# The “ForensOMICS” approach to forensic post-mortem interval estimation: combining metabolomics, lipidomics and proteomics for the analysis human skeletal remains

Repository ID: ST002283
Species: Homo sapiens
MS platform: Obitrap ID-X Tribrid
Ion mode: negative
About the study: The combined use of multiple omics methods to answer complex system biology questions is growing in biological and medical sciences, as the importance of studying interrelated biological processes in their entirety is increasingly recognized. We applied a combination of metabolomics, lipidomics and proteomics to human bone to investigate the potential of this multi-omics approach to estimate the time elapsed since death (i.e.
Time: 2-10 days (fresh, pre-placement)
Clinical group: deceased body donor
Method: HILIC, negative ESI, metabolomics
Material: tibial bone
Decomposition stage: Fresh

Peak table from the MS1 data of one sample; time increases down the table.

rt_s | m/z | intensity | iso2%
618 | 956.648 | 9.6e4 | -
618 | 782.685 | 9.0e4 | 18
618 | 823.540 | 6.7e4 | -
618 | 867.589 | 4.5e4 | -
619 | 965.789 | 7.3e4 | -
619 | 911.749 | 7.1e4 | -
619 | 676.622 | 6.1e4 | -
622 | 752.675 | 4.8e4 | -
622 | 682.633 | 2.0e5 | 13
622 | 1041.829 | 3.6e4 | -
623 | 976.745 | 1.2e5 | -
623 | 704.654 | 4.2e4 | -
624 | 726.659 | 1.3e5 | -
624 | 777.590 | 5.3e4 | -
624 | 710.621 | 4.5e4 | -
624 | 954.649 | 1.9e5 | -
624 | 791.605 | 1.6e5 | -
624 | 833.652 | 1.6e5 | -
624 | 912.603 | 1.5e5 | 46
624 | 865.587 | 1.5e5 | -
624 | 838.615 | 1.1e5 | -
624 | 938.628 | 1.1e5 | -
624 | 719.566 | 7.3e4 | -
624 | 986.770 | 6.5e4 | -
624 | 759.613 | 5.5e4 | -
624 | 981.673 | 4.9e4 | -
624 | 1119.882 | 4.9e4 | -
624 | 452.311 | 4.3e4 | -
624 | 446.262 | 4.3e4 | -
624 | 1191.922 | 4.1e4 | 66
624 | 731.596 | 3.7e4 | -
624 | 1104.877 | 3.6e4 | -
624 | 693.621 | 3.5e4 | -
625 | 756.670 | 1.4e5 | -
625 | 1015.814 | 4.7e4 | -
626 | 689.483 | 9.1e4 | -
626 | 699.841 | 9.0e4 | -
626 | 692.618 | 8.9e4 | -
626 | 724.644 | 4.2e4 | -
626 | 668.610 | 4.0e4 | -
626 | 1046.701 | 3.8e4 | -
626 | 942.809 | 3.7e4 | -
627 | 648.626 | 1.8e5 | 16
627 | 824.591 | 1.0e5 | -
627 | 830.607 | 7.4e4 | -
627 | 922.744 | 3.9e4 | -
628 | 733.644 | 1.3e5 | 19
628 | 788.641 | 6.3e4 | -
628 | 752.591 | 5.2e4 | 42
628 | 1047.840 | 3.6e4 | -
628 | 760.612 | 6.6e4 | -
629 | 689.490 | 6.5e4 | -
629 | 699.834 | 6.4e4 | -
629 | 1021.824 | 1.8e5 | 24
629 | 995.808 | 7.3e4 | -
630 | 917.742 | 1.4e5 | -
631 | 677.549 | 1.3e5 | -
634 | 947.751 | 1.5e5 | -
636 | 943.757 | 1.4e5 | -
636 | 698.620 | 1.1e5 | -
636 | 766.690 | 9.7e4 | -
636 | 717.566 | 4.7e4 | -
636 | 700.619 | 3.6e4 | -
639 | 686.620 | 7.6e4 | 34
639 | 740.675 | 2.0e5 | 12
639 | 899.708 | 1.2e5 | 42
639 | 770.685 | 7.8e4 | -
640 | 938.761 | 1.7e5 | -
640 | 738.659 | 5.1e4 | -
640 | 666.638 | 3.7e4 | -
641 | 964.778 | 1.8e5 | -
641 | 1029.756 | 3.8e4 | -
642 | 692.654 | 3.5e4 | -
643 | 834.655 | 1.1e5 | 14
643 | 979.763 | 8.1e4 | -
643 | 881.662 | 7.8e4 | -
643 | 1044.699 | 5.5e4 | -
643 | 699.623 | 5.3e4 | -
643 | 824.542 | 4.4e4 | -
643 | 1120.886 | 4.2e4 | -
643 | 831.653 | 3.8e4 | -
643 | 939.627 | 6.9e4 | -
643 | 839.615 | 4.7e4 | -
643 | 793.608 | 4.3e4 | -
644 | 937.626 | 1.4e5 | -
644 | 978.759 | 1.0e5 | -
644 | 798.509 | 6.4e4 | -
644 | 895.579 | 5.4e4 | -
647 | 955.745 | 4.0e4 | -
648 | 965.790 | 5.7e4 | -
649 | 832.563 | 1.1e5 | -
649 | 797.506 | 1.0e5 | -
649 | 1120.885 | 4.6e4 | -
651 | 818.722 | 4.0e4 | -
652 | 710.664 | 4.8e4 | -
653 | 911.734 | 8.3e4 | 28
653 | 945.773 | 6.8e4 | 19
653 | 949.767 | 5.5e4 | -
654 | 919.755 | 4.9e4 | -
654 | 755.694 | 4.7e4 | -
655 | 784.701 | 9.5e4 | 14
655 | 754.690 | 5.9e4 | -
655 | 680.654 | 1.8e5 | 14
657 | 712.636 | 9.7e4 | 37
659 | 430.926 | 3.9e4 | -
664 | 833.563 | 4.0e4 | -
664 | 694.669 | 3.9e4 | -
665 | 794.722 | 8.5e4 | 18
666 | 831.561 | 1.5e5 | -
666 | 820.737 | 6.9e4 | -
667 | 938.769 | 6.7e4 | -
667 | 927.738 | 5.4e4 | -
668 | 953.754 | 1.4e5 | 57
668 | 724.680 | 9.0e4 | -
668 | 989.793 | 8.3e4 | 28
668 | 768.706 | 1.7e5 | 15
668 | 758.677 | 5.8e4 | 38
668 | 798.716 | 4.9e4 | -
669 | 956.757 | 3.5e4 | -
669 | 846.752 | 5.5e4 | -
669 | 980.771 | 5.3e4 | -
671 | 766.691 | 3.8e4 | -
674 | 630.807 | 4.0e4 | -
674 | 736.680 | 3.8e4 | -
675 | 430.858 | 4.3e4 | -
675 | 498.914 | 3.6e4 | -
675 | 823.616 | 7.4e4 | -
676 | 648.368 | 6.3e4 | -
677 | 957.645 | 4.2e4 | -
677 | 825.584 | 8.0e4 | -
678 | 820.736 | 6.4e4 | -
678 | 799.592 | 5.1e4 | -
678 | 570.842 | 3.6e4 | -
678 | 481.329 | 1.8e5 | -
678 | 846.752 | 7.2e4 | 24
678 | 910.680 | 6.3e4 | -
678 | 824.618 | 4.4e4 | -
678 | 492.897 | 4.1e4 | -
678 | 409.289 | 4.0e4 | -
679 | 646.853 | 4.2e4 | -
679 | 867.631 | 1.9e5 | 60
679 | 483.326 | 7.5e4 | -
679 | 844.631 | 7.4e4 | 31
679 | 508.348 | 7.2e4 | -
679 | 919.597 | 7.2e4 | -
679 | 439.282 | 6.4e4 | -
679 | 718.853 | 5.6e4 | -
679 | 708.824 | 5.4e4 | -
679 | 894.649 | 4.0e4 | 44
679 | 855.558 | 3.8e4 | 65
679 | 411.268 | 3.8e4 | -
680 | 559.344 | 1.4e5 | -
680 | 822.611 | 9.9e4 | -
680 | 866.590 | 9.8e4 | -
680 | 909.678 | 8.6e4 | -
680 | 945.644 | 6.7e4 | -
680 | 827.584 | 6.4e4 | -
680 | 826.586 | 6.0e4 | -
680 | 911.677 | 5.7e4 | -
680 | 726.385 | 5.2e4 | -
680 | 506.860 | 4.9e4 | -
680 | 684.338 | 3.9e4 | -
680 | 702.807 | 3.6e4 | -
680 | 836.723 | 3.5e4 | 52
681 | 482.331 | 6.0e4 | -
681 | 998.686 | 3.9e4 | 40
682 | 782.721 | 7.4e4 | -
682 | 738.695 | 4.4e4 | -
683 | 812.731 | 5.2e4 | -
683 | 424.909 | 5.3e4 | -
687 | 750.695 | 4.3e4 | -
691 | 452.921 | 1.8e5 | -
691 | 508.874 | 1.4e5 | -
691 | 359.261 | 4.1e4 | -
692 | 822.752 | 9.9e4 | 18
693 | 848.768 | 1.7e5 | 20
697 | 796.737 | 1.2e5 | 22
697 | 742.682 | 3.6e4 | -
698 | 752.711 | 8.9e4 | 15
698 | 786.708 | 4.3e4 | 58
698 | 712.836 | 7.7e4 | -
699 | 844.631 | 5.0e4 | -
699 | 1044.699 | 4.6e4 | -
699 | 494.834 | 4.0e4 | -
699 | 650.866 | 1.0e5 | -
699 | 708.824 | 5.3e4 | -
699 | 568.835 | 3.6e4 | -
700 | 638.829 | 4.0e4 | -
700 | 799.592 | 4.0e4 | -
700 | 780.823 | 4.0e4 | -
703 | 510.879 | 8.7e4 | -
703 | 845.633 | 3.7e4 | -
703 | 822.611 | 8.9e4 | -
703 | 718.853 | 5.5e4 | -
703 | 566.833 | 5.3e4 | -
703 | 919.597 | 4.7e4 | -
703 | 560.884 | 4.0e4 | -
703 | 574.847 | 3.7e4 | -
703 | 855.557 | 3.6e4 | -
703 | 776.811 | 3.5e4 | -
704 | 825.584 | 1.0e5 | -
705 | 798.592 | 1.0e5 | -
705 | 482.331 | 7.1e4 | -
705 | 508.347 | 7.1e4 | -
705 | 648.368 | 6.2e4 | -
705 | 755.544 | 5.6e4 | -
705 | 370.242 | 5.0e4 | -
705 | 504.863 | 1.2e5 | -
705 | 442.892 | 1.1e5 | -
705 | 644.849 | 1.0e5 | -
705 | 483.326 | 8.3e4 | -
705 | 870.631 | 8.2e4 | -
705 | 945.645 | 7.2e4 | -
705 | 823.617 | 7.0e4 | -
705 | 827.583 | 6.9e4 | -
705 | 977.757 | 6.4e4 | -
705 | 630.807 | 4.3e4 | -
705 | 606.322 | 4.0e4 | -
705 | 636.821 | 3.9e4 | -
705 | 364.876 | 3.8e4 | -
706 | 576.861 | 1.3e5 | -
706 | 848.767 | 4.5e4 | -
706 | 500.849 | 3.7e4 | -
706 | 786.840 | 3.6e4 | -
706 | 368.245 | 1.2e5 | -
706 | 439.282 | 8.5e4 | -
706 | 578.866 | 6.9e4 | -
706 | 656.883 | 3.8e4 | -
707 | 826.586 | 6.9e4 | -
707 | 903.599 | 5.2e4 | -
707 | 946.648 | 4.8e4 | -
707 | 998.686 | 3.9e4 | -
707 | 409.289 | 3.7e4 | -
707 | 916.669 | 3.6e4 | -
708 | 909.677 | 1.2e5 | 66
708 | 894.649 | 6.2e4 | 43
708 | 754.547 | 5.4e4 | -
708 | 978.760 | 4.8e4 | -
708 | 646.853 | 4.5e4 | -
708 | 828.584 | 4.4e4 | -
708 | 481.329 | 2.0e5 | -
708 | 369.239 | 1.9e5 | -
708 | 869.630 | 1.6e5 | -
708 | 588.895 | 7.7e4 | -
708 | 411.268 | 4.9e4 | -
709 | 582.878 | 1.6e5 | -
709 | 520.908 | 1.2e5 | -
709 | 572.849 | 9.5e4 | -
709 | 394.261 | 8.2e4 | -
709 | 634.820 | 4.9e4 | -
709 | 640.837 | 7.9e4 | -
709 | 438.872 | 4.4e4 | -
709 | 979.759 | 3.8e4 | -
710 | 1045.701 | 4.3e4 | -
711 | 498.846 | 4.9e4 | -
724 | 438.872 | 4.7e4 | -
725 | 780.742 | 6.2e4 | 22
725 | 824.769 | 4.4e4 | -
728 | 370.885 | 4.8e4 | -
729 | 726.384 | 4.8e4 | -
730 | 576.861 | 1.3e5 | -
730 | 498.845 | 5.7e4 | -
730 | 370.242 | 4.3e4 | -
730 | 504.863 | 1.2e5 | -
730 | 572.849 | 1.1e5 | -
730 | 374.905 | 1.0e5 | -
730 | 426.846 | 3.7e4 | -
731 | 588.895 | 8.0e4 | -
731 | 702.807 | 4.7e4 | -
732 | 508.347 | 7.5e4 | -
732 | 708.824 | 6.0e4 | -
732 | 656.883 | 4.0e4 | -
732 | 636.822 | 3.8e4 | -
732 | 510.879 | 9.8e4 | -
732 | 910.680 | 9.8e4 | -
732 | 562.820 | 4.7e4 | -
732 | 823.620 | 4.1e4 | -
732 | 766.782 | 3.7e4 | -
733 | 582.878 | 1.6e5 | -
733 | 436.875 | 1.3e5 | -
733 | 825.584 | 1.1e5 | -
733 | 753.545 | 7.1e4 | 55
733 | 412.121 | 5.9e4 | -
733 | 560.347 | 5.7e4 | -
733 | 997.683 | 4.5e4 | 55
733 | 600.373 | 3.7e4 | -
733 | 869.630 | 1.7e5 | -
733 | 795.592 | 1.2e5 | -
733 | 442.892 | 1.1e5 | -
733 | 650.866 | 1.1e5 | -
733 | 718.853 | 6.8e4 | -
733 | 797.591 | 6.2e4 | -
733 | 649.371 | 3.7e4 | -
734 | 945.645 | 8.1e4 | 43
734 | 439.282 | 8.0e4 | -
734 | 827.583 | 7.5e4 | -
734 | 634.820 | 5.4e4 | -
734 | 411.268 | 4.8e4 | -
734 | 874.613 | 4.5e4 | -
734 | 776.811 | 3.9e4 | -
734 | 574.847 | 3.9e4 | -
734 | 606.322 | 3.7e4 | -
735 | 368.888 | 1.4e5 | -
735 | 644.848 | 9.0e4 | -
735 | 936.696 | 4.0e4 | -
735 | 987.693 | 3.7e4 | -
736 | 481.329 | 1.9e5 | 45
736 | 520.908 | 1.2e5 | -
736 | 394.261 | 8.4e4 | -
736 | 578.866 | 7.2e4 | -
736 | 568.835 | 4.2e4 | -
736 | 494.833 | 4.2e4 | -
736 | 409.289 | 4.2e4 | -
736 | 638.829 | 3.7e4 | -
736 | 706.816 | 3.6e4 | -
736 | 770.794 | 3.6e4 | -
736 | 868.633 | 1.8e5 | -
736 | 870.631 | 9.2e4 | -
736 | 894.649 | 7.2e4 | -
736 | 796.594 | 7.1e4 | -
736 | 977.757 | 6.7e4 | 67
736 | 648.368 | 5.5e4 | -
736 | 500.849 | 4.4e4 | -
736 | 444.889 | 4.1e4 | -
736 | 916.669 | 3.7e4 | -
736 | 698.794 | 3.7e4 | -
737 | 909.677 | 1.5e5 | -
737 | 368.245 | 1.2e5 | -
737 | 911.677 | 9.3e4 | -
737 | 640.837 | 8.6e4 | -
737 | 712.836 | 6.4e4 | -
737 | 566.833 | 6.0e4 | -
737 | 530.368 | 5.9e4 | -
737 | 646.853 | 5.2e4 | -
737 | 831.561 | 5.1e4 | -
737 | 903.599 | 4.2e4 | -
737 | 630.807 | 4.1e4 | -
737 | 832.655 | 3.8e4 | -
737 | 358.859 | 3.6e4 | -
737 | 441.279 | 3.6e4 | -
737 | 559.344 | 1.5e5 | -
737 | 847.667 | 6.3e4 | -
737 | 517.298 | 5.6e4 | -
737 | 684.337 | 4.9e4 | -
737 | 506.860 | 4.2e4 | -
737 | 780.823 | 4.0e4 | -
743 | 359.261 | 4.9e4 | -
749 | 452.921 | 1.8e5 | -
750 | 1053.881 | 5.4e4 | 42
750 | 430.858 | 4.2e4 | -
752 | 498.845 | 4.8e4 | -
752 | 530.368 | 5.7e4 | -
753 | 520.908 | 1.2e5 | -
753 | 808.773 | 4.2e4 | -
753 | 786.840 | 3.8e4 | -
754 | 576.861 | 1.3e5 | -
754 | 374.905 | 1.1e5 | -
754 | 650.866 | 1.1e5 | -
754 | 659.399 | 7.5e4 | -
754 | 712.836 | 6.6e4 | -
754 | 726.385 | 5.4e4 | -
754 | 506.860 | 4.8e4 | -
754 | 432.863 | 4.4e4 | -
754 | 630.807 | 4.3e4 | -
754 | 832.563 | 3.5e4 | -
758 | 770.794 | 3.7e4 | -
758 | 582.878 | 1.8e5 | -
758 | 368.888 | 1.4e5 | -
758 | 588.895 | 8.7e4 | -
758 | 708.824 | 7.2e4 | -
758 | 438.872 | 4.7e4 | -
758 | 997.684 | 3.5e4 | -
759 | 560.347 | 5.5e4 | -
759 | 634.820 | 5.5e4 | -
760 | 718.853 | 6.1e4 | -
760 | 566.833 | 5.9e4 | -
760 | 494.834 | 4.6e4 | -
760 | 702.806 | 4.5e4 | -
760 | 409.289 | 4.2e4 | -
760 | 370.242 | 4.5e4 | -
760 | 698.794 | 4.1e4 | -
761 | 504.863 | 1.3e5 | -
761 | 644.849 | 1.1e5 | -
761 | 508.347 | 8.7e4 | -
761 | 370.885 | 5.5e4 | -
761 | 574.847 | 4.2e4 | -
761 | 376.902 | 4.0e4 | -
761 | 430.926 | 4.0e4 | -
761 | 436.875 | 1.4e5 | -
761 | 394.261 | 8.9e4 | -
761 | 753.545 | 8.1e4 | -
761 | 656.883 | 4.3e4 | -
761 | 484.328 | 3.8e4 | -
762 | 807.623 | 1.0e5 | -
762 | 648.368 | 6.7e4 | -
762 | 895.653 | 5.9e4 | -
762 | 873.608 | 5.6e4 | 42
762 | 617.353 | 5.4e4 | -
762 | 936.697 | 4.9e4 | -
762 | 606.322 | 4.3e4 | -
